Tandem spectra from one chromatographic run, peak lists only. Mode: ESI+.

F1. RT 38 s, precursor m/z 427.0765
	116.9905:912
	134.9926:664
	145.0381:669
	158.9938:2104
	161.0091:1193
	170.9954:1835
	189.0062:2461
	194.9996:1516
	200.0408:939
	201.0069:2304
	207.0188:982
	219.0145:1953
	237.0308:642
	261.0257:6913
	262.0276:777
	279.0396:9999
	280.0395:1149
	283.0348:653
	297.0516:1246
	302.0615:782
	321.0477:1683
	344.0977:777

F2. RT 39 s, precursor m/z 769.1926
	261.0279:1247
	279.0379:4497
	279.0807:555
	321.0458:4628
	354.1078:799
	365.1017:790
	367.0665:590
	393.0669:1030
	399.0994:541
	427.0757:5073
	428.0741:684
	483.1018:9999
	484.1076:1238
	485.1072:1047
	540.0192:541
	543.1249:1500
	544.1179:781
	603.1363:3603
	604.1370:887
	605.1443:723
	622.0278:4253
	623.0434:1119

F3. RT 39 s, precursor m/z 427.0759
	158.9929:2873
	170.9937:1819
	177.0110:906
	179.0215:784
	185.0118:1898
	191.0472:773
	194.9952:890
	195.0143:848
	201.0063:2416
	203.0230:1184
	207.0194:886
	213.0081:987
	219.0188:2309
	231.0159:1504
	237.0244:2431
	255.0425:768
	261.0270:8915
	262.0352:1382
	279.0376:9999
	280.0438:1898
	297.0429:1157
	321.0547:1382

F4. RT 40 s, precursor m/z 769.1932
	192.0566:527
	207.0176:754
	261.0303:2666
	279.0398:2817
	321.0495:5771
	322.0554:1163
	326.9924:660
	346.1052:724
	365.1072:2463
	366.1241:813
	367.0765:1015
	393.0656:1295
	427.0767:6298
	441.0914:670
	483.0984:9999
	484.1021:1379
	485.1041:877
	567.1602:463
	603.1471:4516
	604.1531:1985
	622.0212:3527
	623.0295:591

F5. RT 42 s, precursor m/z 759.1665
	213.0123:579
	261.0266:2512
	264.1216:860
	279.0369:5400
	321.0511:8466
	365.1032:1032
	377.0053:1044
	393.0691:1456
	417.0552:4001
	418.0546:929
	419.0430:1135
	420.0450:694
	435.0612:5595
	436.0649:682
	437.0570:1658
	483.1031:9999
	484.1103:1909
	490.5606:579
	543.1223:986
	603.1447:5483
	723.1804:671
	724.1835:579

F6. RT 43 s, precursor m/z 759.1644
	163.0564:1428
	261.0286:5195
	279.0375:6908
	297.0536:1240
	321.0503:8105
	338.0269:679
	365.1121:1088
	381.0711:907
	393.0742:1603
	417.0471:3623
	419.0425:1135
	430.8560:614
	435.0580:7572
	437.0127:731
	437.0529:1351
	483.1032:9999
	484.1076:942
	485.1040:714
	543.1188:767
	543.9792:696
	603.1438:7084
	604.1375:767

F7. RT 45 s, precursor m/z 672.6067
	135.0208:419
	173.0304:478
	191.0364:2580
	200.0436:862
	219.0203:464
	263.0658:1022
	272.0640:3227
	273.0619:554
	279.0425:748
	281.0713:1662
	314.9925:433
	321.0436:1738
	330.9750:440
	330.9998:447
	332.0875:693
	344.0850:502
	353.0907:1749
	362.0951:9999
	363.0585:461
	365.1081:485
	381.0669:485
	622.0267:838

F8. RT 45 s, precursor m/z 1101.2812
	321.0489:1188
	365.1086:1946
	369.1063:871
	417.0447:1521
	419.0453:871
	435.0597:4301
	437.0493:856
	483.1048:2206
	484.1037:799
	500.0712:649
	543.1315:726
	544.6409:643
	603.1443:9999
	604.1368:763
	604.1611:1079
	663.1698:1246
	723.1907:1614
	727.1773:649
	759.1650:4084
	760.1636:1199
	760.2112:944
	761.1613:1842

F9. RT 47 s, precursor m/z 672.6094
	182.0330:1211
	191.0358:2273
	200.0436:1194
	219.0186:500
	243.0169:417
	261.0298:478
	263.0544:1036
	272.0657:2247
	279.0330:780
	281.0698:856
	321.0489:1345
	332.0879:867
	344.0939:654
	353.0928:2729
	362.0947:9999
	363.0991:1291
	365.1062:608
	384.9884:421
	419.0046:424
	501.0394:633
	511.0858:417
	622.0332:1492

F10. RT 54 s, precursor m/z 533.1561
	182.0383:691
	191.0403:4055
	200.0418:1935
	237.0506:561
	242.0623:802
	243.0594:742
	245.9866:536
	251.0751:772
	261.0249:2556
	263.0591:2325
	272.0643:4240
	275.9949:581
	279.0394:1067
	281.0694:1870
	282.0768:637
	301.0403:606
	302.0713:772
	321.0525:2280
	353.0917:3589
	362.0959:9999
	363.0980:1063
	381.0697:882

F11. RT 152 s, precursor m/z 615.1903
	84.0836:306
	146.0638:218
	149.0624:275
	158.0140:215
	173.0930:237
	215.0208:249
	236.9928:256
	301.0703:1177
	302.0807:340
	319.0880:272
	337.1045:9999
	338.1116:2054
	352.9599:222
	398.2194:222
	421.0590:249
	428.9566:239
	459.0135:258
	468.9966:251
	498.9968:253
	524.4804:232
	537.9715:244
	561.1323:225

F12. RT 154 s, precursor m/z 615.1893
	301.0722:1289
	337.1038:9999
	338.1079:2629
	518.0046:276

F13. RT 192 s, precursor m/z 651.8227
	158.1361:1072
	240.1264:586
	261.1187:1158
	285.1667:572
	285.9357:665
	289.9680:618
	337.1048:9999
	338.1078:1691
	339.1086:1164
	360.9192:940
	369.9686:572
	372.8845:599
	413.1278:665
	457.5046:704
	460.9519:717
	471.4445:842
	478.9532:691
	524.9901:599
	576.4407:750
	615.3542:644
	622.0340:1388
	648.3687:618

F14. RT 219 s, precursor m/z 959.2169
	101.0714:414
	175.0732:371
	183.1477:2106
	189.1209:445
	211.1445:1953
	212.1498:473
	286.1743:9999
	287.1812:1378
	337.1083:543
	703.2936:371
	713.1130:402
	763.0905:442
	763.3480:374
	826.7006:525
	858.4635:430
	858.9152:820
	888.1675:408
	888.4217:547
	902.9113:559
	916.4611:374
	950.4370:442
	955.7635:365

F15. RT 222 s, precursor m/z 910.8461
	84.0487:411
	183.1500:1570
	185.1672:441
	187.1446:470
	189.1245:604
	211.1440:2871
	233.1680:649
	234.1679:695
	261.1631:565
	271.2108:450
	286.1754:9999
	287.1759:1106
	332.1974:676
	395.7106:411
	445.2311:405
	457.3763:421
	733.7056:532
	785.8680:385
	787.9858:450
	804.5872:496
	812.7180:424
	863.9203:587

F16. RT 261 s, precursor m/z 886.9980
	136.0747:2881
	157.1349:2644
	169.1326:3266
	183.1516:3615
	185.1265:5043
	197.1271:2221
	199.1799:2038
	211.1418:3386
	230.1123:2406
	252.1072:3091
	253.1898:2472
	280.1651:9999
	298.2112:5102
	299.1826:1932
	337.1102:1920
	448.2352:2097
	478.3028:2413
	485.2348:1920
	578.2650:2103
	666.3500:2873
	729.4071:2754
	862.4816:2433

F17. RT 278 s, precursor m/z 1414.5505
	183.1498:5815
	185.1665:5571
	198.1249:1656
	211.1439:3530
	213.1591:7050
	226.1208:1805
	310.2134:9999
	311.2158:2095
	354.1724:2014
	395.3009:2405
	415.2527:1605
	423.2946:4321
	424.3015:1533
	436.2514:1304
	453.2515:2541
	552.3117:3484
	666.3431:1716
	762.4414:1185
	1361.0138:1440
	1361.2482:1963
	1361.7697:1767
	1414.5468:3261

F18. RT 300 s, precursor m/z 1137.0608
	115.0864:2070
	149.0740:1456
	183.1476:3227
	197.1262:1237
	198.1245:1346
	211.1415:2269
	217.1327:1267
	226.1188:9999
	245.1312:2329
	323.1707:1286
	327.1662:1427
	342.1846:1197
	367.2345:1272
	410.2421:1960
	422.2363:1377
	426.2299:1312
	436.2478:1217
	453.2475:2214
	465.2065:1112
	572.3240:1277
	598.3102:1087
	788.4305:1137

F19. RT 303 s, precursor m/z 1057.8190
	110.0715:1450
	129.1013:1399
	136.0759:1247
	169.1352:1225
	183.1485:6230
	198.1257:1736
	211.1422:3679
	215.1404:1203
	226.1171:9999
	226.1519:2391
	227.1084:1196
	260.1067:1225
	323.1711:2646
	327.1675:2350
	339.2058:1313
	356.1931:1232
	436.2528:2976
	452.2918:1725
	453.2396:1177
	470.2440:1399
	511.2844:2127
	533.3074:1317

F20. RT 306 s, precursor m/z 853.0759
	115.0847:1412
	183.1485:5717
	198.1228:3320
	211.1439:4270
	212.1408:1528
	226.1168:9999
	227.1191:1597
	245.1294:1795
	280.1656:1478
	282.1813:1268
	323.1742:1940
	327.1630:1686
	339.1987:1412
	354.1775:2622
	436.2502:1931
	453.2439:1356
	511.2802:1417
	598.3079:1813
	624.3706:1946
	640.3820:1315
	697.3666:1575
	753.4342:1622

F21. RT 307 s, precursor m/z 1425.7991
	101.0686:1417
	183.1477:4572
	198.1210:1327
	211.1429:3571
	226.1183:9999
	227.1222:1474
	323.1732:3545
	327.1637:2036
	388.1623:1246
	408.2590:1695
	422.2404:1277
	436.2566:6000
	437.2559:1836
	470.2458:2041
	487.2727:1695
	511.2900:1948
	512.2876:1323
	598.3019:1833
	624.3716:2890
	640.3853:1631
	697.3682:1700
	1059.6204:1297

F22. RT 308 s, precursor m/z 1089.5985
	136.0733:2578
	169.1304:1844
	183.1489:5356
	197.1287:1467
	211.1442:4272
	217.1366:2556
	226.1186:9999
	227.1083:1880
	233.1269:1800
	268.1756:1489
	282.1819:1542
	294.1796:1660
	318.1482:1423
	323.1692:2627
	340.1637:1278
	410.2401:2710
	436.2551:3957
	470.2432:1761
	480.3130:1283
	511.2864:1410
	566.3153:1322
	816.8967:1352

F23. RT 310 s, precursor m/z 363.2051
	137.0135:238
	159.9341:223
	183.0353:285
	183.0668:736
	200.1004:217
	201.0805:498
	219.0883:2418
	237.1010:9999
	238.1028:1535
	242.9912:238
	255.1128:995
	270.9750:267
	277.9944:251
	278.0843:251
	278.1166:223
	279.1193:225
	282.9035:278
	285.9779:335
	300.9654:291
	317.0206:291
	330.1298:233
	363.2046:424

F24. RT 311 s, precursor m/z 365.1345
	119.0048:605
	145.0149:330
	167.0187:456
	183.0665:1406
	201.0829:848
	202.0834:341
	207.8914:428
	219.0898:2341
	221.0332:504
	231.0555:515
	237.0284:438
	237.0997:9999
	238.1037:823
	239.1051:326
	240.2593:330
	241.0345:453
	255.1130:377
	273.1298:384
	327.2296:381
	329.8472:352
	345.1983:366
	365.1378:352

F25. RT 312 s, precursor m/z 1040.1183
	115.0860:1982
	169.0938:1606
	183.1477:3540
	198.1226:1398
	205.1165:1042
	211.1432:5156
	226.1182:9999
	227.1181:1136
	245.1307:1806
	260.1047:1030
	282.1828:1340
	323.1690:1111
	340.1594:2240
	367.2419:1189
	410.2385:2084
	436.2551:2210
	453.2428:1570
	470.2381:1169
	511.2898:1279
	578.3067:1352
	675.3467:1038
	917.4684:1276

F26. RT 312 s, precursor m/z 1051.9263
	110.0704:2136
	155.1164:2932
	169.1329:2235
	183.1491:4931
	197.1270:3027
	198.1219:1803
	203.1198:3537
	211.1432:3608
	226.1181:9999
	231.1148:2080
	257.1230:1476
	323.1700:4135
	327.1681:1738
	339.1997:1462
	354.1755:1933
	436.2522:3371
	453.2438:2224
	470.2448:1836
	511.2865:1836
	598.3022:2003
	624.3682:2246
	836.5227:1428

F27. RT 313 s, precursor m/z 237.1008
	107.0467:405
	127.0346:504
	134.9923:840
	149.0124:504
	163.0294:627
	163.0836:504
	166.0148:509
	183.0668:1196
	192.0868:504
	201.0758:1817
	217.0815:509
	218.0736:608
	219.0178:489
	219.0905:2470
	219.2428:519
	220.0583:460
	233.9136:454
	237.0998:9999

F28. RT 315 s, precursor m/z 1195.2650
	183.1485:5541
	185.0893:2306
	198.1240:2966
	200.1409:2009
	211.1423:3366
	226.1168:9999
	268.1273:3093
	286.1374:6733
	309.1519:2054
	323.1709:3457
	327.1623:2241
	381.2093:5312
	382.2126:2080
	399.2225:3701
	436.2519:3877
	511.2823:2519
	606.3546:2617
	624.3780:2176
	697.3750:2190
	890.5189:2158
	946.5384:3332
	1143.6598:4108

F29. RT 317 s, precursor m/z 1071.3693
	115.0891:1481
	183.1490:2910
	198.1217:1859
	211.1432:2932
	217.1334:2014
	226.1183:9999
	226.1549:1692
	268.1603:1474
	323.1745:2583
	339.2052:1653
	410.2348:1670
	422.2473:1570
	436.2620:3383
	453.2416:2438
	470.2498:1608
	507.2270:2214
	511.2852:1557
	533.3003:1753
	552.3140:1759
	598.3041:2549
	624.3618:1570
	640.3805:1742

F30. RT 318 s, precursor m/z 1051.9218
	155.1185:2593
	169.1319:2197
	183.1497:5829
	197.1265:3549
	198.1214:2837
	203.1181:3239
	205.1161:1869
	211.1449:4399
	226.1189:9999
	226.1519:1749
	231.1135:2290
	286.1449:1665
	323.1707:2654
	327.1670:1975
	354.1752:3244
	410.2369:1891
	436.2555:2697
	437.2587:2224
	453.2484:2029
	598.3060:1842
	624.3685:1997
	862.4670:1833

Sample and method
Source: Homo sapiens
Acquired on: maXis
Extract: methanol-water (4:1)
Method: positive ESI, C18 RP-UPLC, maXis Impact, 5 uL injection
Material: breast milk
Clinical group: healthy
